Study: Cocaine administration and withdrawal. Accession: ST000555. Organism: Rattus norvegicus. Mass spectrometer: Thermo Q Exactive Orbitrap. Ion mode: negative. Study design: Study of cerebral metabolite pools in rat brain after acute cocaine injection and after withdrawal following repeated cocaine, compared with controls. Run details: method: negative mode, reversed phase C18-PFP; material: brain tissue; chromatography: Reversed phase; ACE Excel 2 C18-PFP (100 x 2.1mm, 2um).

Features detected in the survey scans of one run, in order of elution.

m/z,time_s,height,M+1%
267.3,365,8.3e4,24
351.4,366,9.2e4,-
874.8,366,7.4e4,-
409.4,367,1.3e5,33
889.3,369,5.9e4,-
305.3,369,2.2e5,24
875.3,370,1.1e5,-
378.9,370,7.6e4,32
393.2,370,6.9e4,32
422.7,370,6.9e4,32
687.6,370,6.8e4,-
876.3,371,5.9e4,-
861.6,373,7.5e5,51
883.4,373,9.5e4,53
281.3,373,4.2e5,19
966.8,373,6.3e4,40
398.2,373,6.0e4,-
354.9,373,1.2e5,18
398.9,373,1.2e5,31
339.4,374,5.6e4,-
